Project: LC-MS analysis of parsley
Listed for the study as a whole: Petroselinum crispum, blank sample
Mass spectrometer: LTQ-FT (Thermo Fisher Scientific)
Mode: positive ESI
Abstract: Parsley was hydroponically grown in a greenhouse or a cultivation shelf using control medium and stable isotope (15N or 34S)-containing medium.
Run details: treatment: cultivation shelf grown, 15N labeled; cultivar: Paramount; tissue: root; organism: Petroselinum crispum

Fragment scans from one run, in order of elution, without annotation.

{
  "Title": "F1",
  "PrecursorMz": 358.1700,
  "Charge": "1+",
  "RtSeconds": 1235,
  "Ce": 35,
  "mzs": [295.0463,258.8185,341.0422,340.3868,294.3284,296.0226,208.9753,115.0232,258.0701,342.1159,259.9334,162.9926,227.1726,226.2209],
  "intensities": [100.0,43.5,42.6,36.6,27.5,12.9,10.4,9.1,5.5,3.4,3.3,3.3,2.5,2.1]
}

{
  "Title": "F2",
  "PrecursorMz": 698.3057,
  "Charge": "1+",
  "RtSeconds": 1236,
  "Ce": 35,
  "mzs": [631.1230,379.3446,450.1393,679.4439,651.3315,653.9566],
  "intensities": [100.0,59.8,20.7,13.1,12.2,8.5]
}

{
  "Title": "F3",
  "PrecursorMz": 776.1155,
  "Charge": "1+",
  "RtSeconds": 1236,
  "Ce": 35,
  "mzs": [402.9999,607.3845,645.3741,454.4352,615.1896],
  "intensities": [100.0,55.8,45.8,41.6,26.3]
}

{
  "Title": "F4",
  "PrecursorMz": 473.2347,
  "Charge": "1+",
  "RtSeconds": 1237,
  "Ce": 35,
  "mzs": [264.9877,455.2338,295.0540,133.0529,258.7776,175.0800,275.0674,454.4014,253.2963,427.3420,341.1089,426.4261,221.2079,437.1571,368.2392,246.1945,386.9324,425.2307],
  "intensities": [100.0,29.5,25.2,16.1,12.2,12.0,10.1,7.8,7.1,6.5,6.4,5.0,3.6,3.0,2.7,2.4,2.1,2.0]
}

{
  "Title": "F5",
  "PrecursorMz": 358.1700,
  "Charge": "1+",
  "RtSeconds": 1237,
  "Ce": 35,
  "mzs": [295.1094,340.8986,258.8223,208.8310,340.2331,114.9704,178.8100,257.8636,241.0219,162.9510,226.1380,276.9768,132.9581,338.9957],
  "intensities": [100.0,49.9,48.8,17.6,16.6,8.6,4.0,3.8,3.4,3.1,3.1,3.1,2.8,2.6]
}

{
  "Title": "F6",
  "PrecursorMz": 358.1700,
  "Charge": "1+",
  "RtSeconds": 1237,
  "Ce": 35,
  "mzs": [294.9109,340.7370,258.9207,258.2632,208.8558,339.9144,295.9533,114.9641,341.8833,259.9213,276.9590,162.9403],
  "intensities": [100.0,57.1,25.1,12.6,12.3,8.6,8.3,7.6,5.2,4.9,2.4,2.3]
}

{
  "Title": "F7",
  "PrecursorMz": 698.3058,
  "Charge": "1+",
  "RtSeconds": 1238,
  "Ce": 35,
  "mzs": [680.1758,599.8576,490.1809,528.1668,550.4055,313.2868,552.1801,425.0370],
  "intensities": [100.0,75.7,59.7,38.5,29.1,28.0,24.9,7.8]
}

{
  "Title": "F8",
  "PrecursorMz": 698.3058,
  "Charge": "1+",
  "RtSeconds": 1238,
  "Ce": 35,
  "mzs": [632.5035,681.3454,609.9244,509.0675,459.3037,435.1343,593.1567,568.1454,635.1296,471.1956,652.7552,506.9484,365.2987,567.2822],
  "intensities": [100.0,40.2,22.9,18.6,17.7,17.6,13.7,12.1,11.9,10.8,10.8,8.6,7.8,5.6]
}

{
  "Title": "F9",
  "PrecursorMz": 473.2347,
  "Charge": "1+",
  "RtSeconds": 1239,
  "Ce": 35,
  "mzs": [265.1265,133.0799,295.0769,455.2750,258.8778,427.3117,340.9825,275.2070,221.1050,368.3766,340.1539,454.4841,369.0946,325.2585,406.0138,396.2289,437.3202,177.1891],
  "intensities": [100.0,21.6,19.3,17.2,11.7,10.9,10.9,8.1,6.0,5.4,4.7,4.0,3.7,3.3,3.1,2.7,2.4,2.2]
}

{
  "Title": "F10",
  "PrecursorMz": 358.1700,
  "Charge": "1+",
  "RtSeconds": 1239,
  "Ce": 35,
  "mzs": [295.0247,340.7592,258.9161,208.9302,258.1198,114.9617,339.7309,226.0633,149.9778,240.9816,178.8832,338.8322,163.0200,277.0033],
  "intensities": [100.0,70.8,39.0,15.8,11.8,10.5,9.4,4.3,3.5,3.1,3.0,2.9,2.6,2.2]
}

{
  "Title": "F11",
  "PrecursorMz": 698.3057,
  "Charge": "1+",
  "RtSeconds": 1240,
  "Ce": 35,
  "mzs": [422.2658,344.2788,593.6730,568.0974,491.9829,680.3564,536.0850],
  "intensities": [100.0,78.8,77.3,66.7,50.7,49.3,30.7]
}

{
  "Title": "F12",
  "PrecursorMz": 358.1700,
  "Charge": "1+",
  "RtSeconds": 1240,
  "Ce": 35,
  "mzs": [294.9987,340.8399,258.8862,294.2850,208.8068,296.0511,339.9168,258.2738,114.9971,259.8807,178.9093,276.9339,162.9173,240.9669,132.9859,227.2431],
  "intensities": [100.0,79.2,29.4,22.2,13.3,12.8,10.6,10.3,7.6,4.3,2.9,2.7,2.5,2.4,2.2,2.0]
}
